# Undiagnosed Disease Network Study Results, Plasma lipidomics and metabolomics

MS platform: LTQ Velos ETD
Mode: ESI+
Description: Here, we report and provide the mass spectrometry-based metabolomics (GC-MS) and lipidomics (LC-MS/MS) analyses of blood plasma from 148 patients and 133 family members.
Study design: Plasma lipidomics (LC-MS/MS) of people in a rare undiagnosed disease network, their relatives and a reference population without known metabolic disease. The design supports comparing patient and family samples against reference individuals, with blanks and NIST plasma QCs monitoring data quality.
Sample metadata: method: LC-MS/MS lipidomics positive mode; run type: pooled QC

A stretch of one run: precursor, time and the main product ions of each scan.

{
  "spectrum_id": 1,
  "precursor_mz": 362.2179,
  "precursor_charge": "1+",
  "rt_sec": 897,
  "Mz": [97.088, 99.060, 101.040, 113.053, 115.090, 123.091, 156.887, 275.206, 287.221, 302.270, 311.217, 317.182, 326.183, 327.201, 334.100, 344.373, 345.235, 362.214],
  "intensity": [12, 16, 5, 20, 8, 8, 11, 6, 5, 7, 5, 4, 5, 8, 6, 32, 84, 100]
}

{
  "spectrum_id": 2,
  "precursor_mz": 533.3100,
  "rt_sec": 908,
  "Mz": [255.155, 329.230, 403.292, 445.232, 457.326, 459.381, 473.234, 473.896, 475.116, 487.343, 489.379, 497.307, 498.170, 515.312, 516.263, 521.995, 524.914, 527.489],
  "intensity": [8, 10, 22, 16, 10, 9, 40, 8, 29, 10, 8, 9, 13, 100, 45, 8, 62, 8]
}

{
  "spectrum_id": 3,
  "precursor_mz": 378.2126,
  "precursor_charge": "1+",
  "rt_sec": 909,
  "Mz": [99.093, 101.045, 113.040, 115.097, 131.120, 141.116, 155.100, 157.090, 159.166, 231.248, 248.212, 302.972, 318.297, 334.147, 343.299, 355.394, 360.151, 361.176],
  "intensity": [50, 24, 28, 38, 7, 20, 8, 24, 8, 8, 24, 6, 13, 8, 21, 7, 100, 59]
}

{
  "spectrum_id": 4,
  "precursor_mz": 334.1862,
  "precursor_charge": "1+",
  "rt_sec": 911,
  "Mz": [97.127, 99.023, 101.106, 113.040, 115.121, 123.118, 155.112, 157.160, 167.086, 169.023, 171.147, 204.054, 215.233, 274.255, 298.104, 299.212, 316.250, 317.180],
  "intensity": [29, 13, 32, 16, 17, 10, 10, 18, 13, 14, 13, 11, 13, 13, 11, 12, 65, 100]
}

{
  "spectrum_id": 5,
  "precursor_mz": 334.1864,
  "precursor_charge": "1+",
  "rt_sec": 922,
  "Mz": [99.098, 101.109, 109.150, 111.013, 113.092, 115.143, 130.855, 139.108, 149.120, 157.093, 169.149, 171.143, 215.171, 257.223, 274.052, 299.192, 316.288, 317.174],
  "intensity": [12, 35, 15, 16, 13, 17, 10, 8, 13, 18, 17, 21, 10, 7, 15, 22, 51, 100]
}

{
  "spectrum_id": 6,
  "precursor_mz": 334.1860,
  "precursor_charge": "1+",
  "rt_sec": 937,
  "Mz": [97.112, 99.072, 101.083, 109.109, 111.063, 113.101, 115.157, 139.147, 141.159, 157.046, 169.118, 171.161, 204.259, 215.224, 274.258, 298.988, 316.302, 317.205],
  "intensity": [42, 22, 47, 20, 13, 19, 21, 13, 11, 17, 26, 28, 12, 14, 11, 39, 100, 76]
}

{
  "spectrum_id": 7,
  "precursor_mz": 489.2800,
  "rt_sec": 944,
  "Mz": [255.124, 317.097, 328.374, 359.253, 377.182, 401.264, 415.306, 429.284, 430.520, 431.338, 443.435, 445.268, 453.453, 454.334, 470.469, 471.371, 472.343, 480.890],
  "intensity": [7, 23, 11, 14, 24, 16, 7, 17, 8, 14, 7, 12, 21, 15, 10, 100, 46, 99]
}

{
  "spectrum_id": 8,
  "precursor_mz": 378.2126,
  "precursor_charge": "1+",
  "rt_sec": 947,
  "Mz": [95.056, 99.035, 101.095, 109.095, 115.020, 117.133, 122.974, 137.135, 141.049, 156.972, 171.108, 248.105, 318.120, 327.200, 343.198, 360.300, 361.138, 369.817],
  "intensity": [14, 51, 34, 21, 69, 15, 30, 16, 26, 36, 22, 49, 26, 13, 14, 100, 96, 20]
}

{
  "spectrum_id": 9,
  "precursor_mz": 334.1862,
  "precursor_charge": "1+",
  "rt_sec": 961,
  "Mz": [99.120, 109.104, 113.113, 115.107, 123.118, 125.125, 149.140, 157.073, 167.177, 169.167, 171.170, 187.132, 215.209, 274.252, 298.243, 299.158, 316.240, 317.162],
  "intensity": [15, 15, 19, 25, 10, 7, 13, 11, 9, 12, 23, 11, 13, 16, 8, 14, 66, 100]
}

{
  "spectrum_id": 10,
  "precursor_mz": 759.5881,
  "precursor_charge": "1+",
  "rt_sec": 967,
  "Mz": [184.130, 281.100, 282.050, 430.137, 503.250, 504.126, 515.168, 618.702, 629.456, 671.263, 699.692, 700.497, 701.400, 724.627, 729.423, 730.083, 741.439, 742.614],
  "intensity": [37, 24, 20, 19, 28, 50, 25, 19, 55, 19, 58, 62, 61, 19, 23, 22, 100, 52]
}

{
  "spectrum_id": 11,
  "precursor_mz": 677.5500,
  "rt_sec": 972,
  "Mz": [184.041, 185.027, 186.035, 659.556],
  "intensity": [100, 31, 14, 14]
}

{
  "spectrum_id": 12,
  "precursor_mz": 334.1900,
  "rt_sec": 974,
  "Mz": [101.092, 109.130, 111.120, 113.090, 115.132, 131.044, 141.116, 149.116, 157.132, 167.112, 171.108, 183.136, 220.223, 274.211, 280.953, 299.191, 316.222, 317.247],
  "intensity": [29, 15, 15, 27, 29, 8, 11, 11, 21, 27, 30, 11, 8, 13, 8, 15, 57, 100]
}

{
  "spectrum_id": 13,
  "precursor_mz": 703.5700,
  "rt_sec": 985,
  "Mz": [184.032, 185.007, 186.036, 684.464, 685.638],
  "intensity": [100, 29, 10, 5, 11]
}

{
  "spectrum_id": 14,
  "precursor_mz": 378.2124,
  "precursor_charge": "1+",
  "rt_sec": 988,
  "Mz": [95.089, 97.086, 99.131, 101.046, 111.098, 113.040, 114.998, 123.134, 137.178, 141.121, 155.143, 157.102, 248.174, 318.334, 332.274, 343.193, 360.223, 361.126],
  "intensity": [20, 36, 48, 21, 16, 28, 39, 26, 13, 22, 14, 21, 41, 15, 16, 15, 100, 46]
}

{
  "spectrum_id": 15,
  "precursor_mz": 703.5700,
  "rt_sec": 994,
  "Mz": [184.050, 185.025, 186.054, 685.598],
  "intensity": [100, 28, 11, 13]
}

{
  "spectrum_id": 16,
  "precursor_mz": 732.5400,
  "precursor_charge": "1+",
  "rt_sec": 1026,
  "Mz": [183.982, 185.043, 186.036, 591.500, 714.671, 715.613],
  "intensity": [100, 29, 11, 16, 6, 15]
}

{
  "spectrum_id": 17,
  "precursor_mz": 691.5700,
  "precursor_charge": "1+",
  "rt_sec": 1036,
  "Mz": [184.074, 185.077, 186.078],
  "intensity": [100, 27, 12]
}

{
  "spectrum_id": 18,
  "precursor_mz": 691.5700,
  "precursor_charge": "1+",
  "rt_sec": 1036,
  "Mz": [184.037, 185.051, 186.060, 672.668, 673.588],
  "intensity": [100, 29, 12, 4, 12]
}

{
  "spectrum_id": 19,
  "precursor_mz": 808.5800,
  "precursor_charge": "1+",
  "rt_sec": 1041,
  "Mz": [184.021, 185.021],
  "intensity": [100, 18]
}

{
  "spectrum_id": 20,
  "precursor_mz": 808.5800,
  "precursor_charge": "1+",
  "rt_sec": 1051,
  "Mz": [184.110, 185.058],
  "intensity": [100, 19]
}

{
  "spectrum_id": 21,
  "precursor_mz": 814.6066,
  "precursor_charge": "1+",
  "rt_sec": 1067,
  "Mz": [502.458, 673.737, 674.652, 755.601, 756.597],
  "intensity": [5, 13, 4, 6, 100]
}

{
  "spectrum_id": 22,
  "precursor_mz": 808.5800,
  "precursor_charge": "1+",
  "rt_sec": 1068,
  "Mz": [183.996, 185.014, 624.505, 747.638, 748.542, 749.518, 808.573],
  "intensity": [100, 18, 4, 9, 46, 14, 4]
}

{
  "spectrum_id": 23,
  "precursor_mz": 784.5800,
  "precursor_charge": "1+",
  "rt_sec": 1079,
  "Mz": [184.068, 185.041, 186.061, 725.489, 784.581],
  "intensity": [100, 18, 4, 5, 4]
}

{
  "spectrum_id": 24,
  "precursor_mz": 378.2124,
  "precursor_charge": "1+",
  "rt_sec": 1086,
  "Mz": [97.107, 99.121, 111.108, 113.102, 115.135, 123.028, 139.128, 141.081, 142.185, 151.131, 157.081, 165.191, 171.222, 248.192, 317.986, 343.020, 360.197, 361.187],
  "intensity": [31, 46, 13, 28, 41, 34, 13, 19, 14, 14, 43, 9, 12, 38, 20, 32, 100, 82]
}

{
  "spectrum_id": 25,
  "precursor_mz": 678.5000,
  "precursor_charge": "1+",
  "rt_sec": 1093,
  "Mz": [109.101, 184.074, 209.190, 210.193, 535.473, 536.477, 537.479],
  "intensity": [5, 14, 4, 4, 10, 14, 100]
}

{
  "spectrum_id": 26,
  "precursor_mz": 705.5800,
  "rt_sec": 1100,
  "Mz": [184.073, 185.077, 186.078],
  "intensity": [100, 25, 10]
}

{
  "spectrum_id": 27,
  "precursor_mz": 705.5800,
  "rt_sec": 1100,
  "Mz": [184.099, 185.059, 186.067, 687.600],
  "intensity": [100, 27, 10, 13]
}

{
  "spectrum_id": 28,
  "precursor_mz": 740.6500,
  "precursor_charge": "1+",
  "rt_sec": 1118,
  "Mz": [184.064, 185.053, 186.049, 710.851, 722.743, 740.645],
  "intensity": [100, 25, 10, 9, 14, 5]
}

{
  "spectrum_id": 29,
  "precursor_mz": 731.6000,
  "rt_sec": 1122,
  "Mz": [184.073, 185.077, 186.078],
  "intensity": [100, 24, 11]
}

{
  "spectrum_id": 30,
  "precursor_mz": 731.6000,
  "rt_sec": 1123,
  "Mz": [184.047, 185.009, 186.130, 713.722],
  "intensity": [100, 24, 10, 17]
}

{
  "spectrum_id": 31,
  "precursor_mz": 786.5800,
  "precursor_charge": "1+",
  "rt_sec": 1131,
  "Mz": [184.074, 185.077, 186.078, 187.081, 645.486],
  "intensity": [100, 42, 41, 8, 4]
}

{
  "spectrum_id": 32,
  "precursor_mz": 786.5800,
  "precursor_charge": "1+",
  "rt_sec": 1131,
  "Mz": [184.079, 185.054, 186.062, 187.088, 645.546, 743.520],
  "intensity": [100, 43, 42, 10, 24, 22]
}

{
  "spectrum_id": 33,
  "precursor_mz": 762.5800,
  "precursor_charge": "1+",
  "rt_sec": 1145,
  "Mz": [184.074, 185.077, 186.078, 187.081],
  "intensity": [100, 41, 45, 10]
}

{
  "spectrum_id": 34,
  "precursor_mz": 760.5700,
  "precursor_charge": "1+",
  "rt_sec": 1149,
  "Mz": [184.092, 185.071, 186.096],
  "intensity": [100, 28, 10]
}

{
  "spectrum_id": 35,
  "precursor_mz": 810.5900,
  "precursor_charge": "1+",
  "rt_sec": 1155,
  "Mz": [184.043, 185.044, 750.520],
  "intensity": [100, 17, 7]
}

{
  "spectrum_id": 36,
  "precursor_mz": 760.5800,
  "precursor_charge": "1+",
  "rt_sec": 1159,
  "Mz": [184.090, 185.061, 186.091],
  "intensity": [100, 30, 10]
}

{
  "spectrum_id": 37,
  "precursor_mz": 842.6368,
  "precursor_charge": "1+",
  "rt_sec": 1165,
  "Mz": [107.077, 146.982, 184.074, 185.135, 200.955, 286.693, 328.005, 333.064, 353.351, 354.159, 360.329, 524.786, 637.518, 659.501, 668.878, 758.643, 783.500, 814.991],
  "intensity": [5, 43, 62, 4, 4, 4, 4, 4, 4, 6, 4, 4, 19, 100, 6, 5, 7, 4]
}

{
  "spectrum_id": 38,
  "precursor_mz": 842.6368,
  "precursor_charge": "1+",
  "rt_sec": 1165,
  "Mz": [659.581, 783.593, 784.666],
  "intensity": [10, 100, 46]
}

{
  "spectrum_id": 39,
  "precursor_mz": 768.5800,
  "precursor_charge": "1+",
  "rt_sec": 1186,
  "Mz": [184.082, 185.048, 527.411],
  "intensity": [100, 20, 7]
}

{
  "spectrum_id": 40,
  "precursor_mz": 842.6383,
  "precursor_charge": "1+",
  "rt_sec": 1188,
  "Mz": [184.138, 783.605, 784.745],
  "intensity": [11, 58, 100]
}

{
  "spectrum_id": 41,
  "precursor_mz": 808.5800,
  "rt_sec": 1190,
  "Mz": [184.083, 624.557, 625.583, 747.676, 748.577, 749.570],
  "intensity": [68, 13, 4, 11, 100, 35]
}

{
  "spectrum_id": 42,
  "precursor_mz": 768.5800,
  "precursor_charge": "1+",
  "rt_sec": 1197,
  "Mz": [184.038, 185.031, 186.041, 527.424, 627.605, 709.481],
  "intensity": [100, 18, 5, 7, 9, 11]
}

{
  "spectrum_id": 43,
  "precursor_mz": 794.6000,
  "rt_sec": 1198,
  "Mz": [184.015, 185.017, 526.318, 527.326, 611.582, 735.511],
  "intensity": [100, 18, 4, 6, 5, 39]
}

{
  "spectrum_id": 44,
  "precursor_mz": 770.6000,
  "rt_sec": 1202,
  "Mz": [184.046, 185.030],
  "intensity": [100, 19]
}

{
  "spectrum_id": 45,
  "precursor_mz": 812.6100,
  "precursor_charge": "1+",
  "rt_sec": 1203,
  "Mz": [184.052, 185.045, 752.539, 753.523],
  "intensity": [100, 18, 6, 4]
}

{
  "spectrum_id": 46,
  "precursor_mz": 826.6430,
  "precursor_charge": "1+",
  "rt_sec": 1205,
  "Mz": [184.138, 427.022, 462.331, 463.255, 464.392, 527.129, 613.671, 643.635, 685.778, 767.499, 768.684, 791.034, 791.886, 794.737, 795.680, 806.637, 808.795, 818.141],
  "intensity": [30, 5, 15, 9, 9, 7, 6, 8, 5, 100, 77, 12, 7, 14, 10, 10, 6, 8]
}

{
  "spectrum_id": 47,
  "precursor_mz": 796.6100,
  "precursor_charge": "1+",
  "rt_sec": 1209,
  "Mz": [184.100, 185.029, 736.608, 737.584],
  "intensity": [100, 15, 18, 6]
}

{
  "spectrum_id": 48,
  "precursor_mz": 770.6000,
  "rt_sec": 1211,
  "Mz": [184.052, 185.077, 186.032],
  "intensity": [100, 23, 6]
}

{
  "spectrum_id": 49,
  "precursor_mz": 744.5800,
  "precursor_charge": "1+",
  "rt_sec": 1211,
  "Mz": [184.072, 185.062, 186.086, 603.689],
  "intensity": [100, 18, 6, 6]
}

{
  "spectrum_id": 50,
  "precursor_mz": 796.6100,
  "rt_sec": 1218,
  "Mz": [184.053, 185.056],
  "intensity": [100, 19]
}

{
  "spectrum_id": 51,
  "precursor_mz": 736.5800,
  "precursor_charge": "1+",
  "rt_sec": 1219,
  "Mz": [184.046, 185.022, 186.046],
  "intensity": [100, 29, 11]
}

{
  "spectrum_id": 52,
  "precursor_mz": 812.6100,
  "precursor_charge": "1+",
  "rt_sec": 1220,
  "Mz": [184.063, 185.078],
  "intensity": [100, 20]
}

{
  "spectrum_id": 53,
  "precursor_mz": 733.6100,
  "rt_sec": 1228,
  "Mz": [184.073, 185.077, 186.078],
  "intensity": [100, 25, 10]
}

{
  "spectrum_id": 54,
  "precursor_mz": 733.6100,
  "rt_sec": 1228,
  "Mz": [184.046, 185.062, 186.007, 715.662],
  "intensity": [100, 29, 12, 16]
}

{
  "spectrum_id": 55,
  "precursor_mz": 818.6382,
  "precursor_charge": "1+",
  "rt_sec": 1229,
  "Mz": [184.108, 759.581, 760.706, 789.560],
  "intensity": [18, 26, 100, 4]
}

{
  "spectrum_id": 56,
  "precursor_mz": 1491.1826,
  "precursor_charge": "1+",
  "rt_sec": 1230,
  "Mz": [731.612, 760.604, 774.617, 943.622],
  "intensity": [48, 71, 8, 100]
}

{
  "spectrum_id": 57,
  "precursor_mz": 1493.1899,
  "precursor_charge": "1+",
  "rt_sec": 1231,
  "Mz": [731.579, 732.625, 733.642, 760.628, 761.630, 762.635, 775.615, 776.570, 943.783, 944.722, 945.693],
  "intensity": [25, 45, 25, 35, 71, 39, 6, 5, 41, 100, 66]
}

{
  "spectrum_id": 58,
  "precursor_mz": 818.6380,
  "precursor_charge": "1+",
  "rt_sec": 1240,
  "Mz": [184.176, 759.618, 760.659],
  "intensity": [24, 16, 100]
}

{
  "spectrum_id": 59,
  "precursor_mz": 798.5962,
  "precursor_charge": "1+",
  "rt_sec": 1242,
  "Mz": [184.046, 739.588],
  "intensity": [61, 100]
}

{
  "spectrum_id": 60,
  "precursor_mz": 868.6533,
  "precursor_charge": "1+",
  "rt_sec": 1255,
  "Mz": [502.452, 506.409, 808.656, 809.635, 810.672],
  "intensity": [9, 5, 16, 19, 100]
}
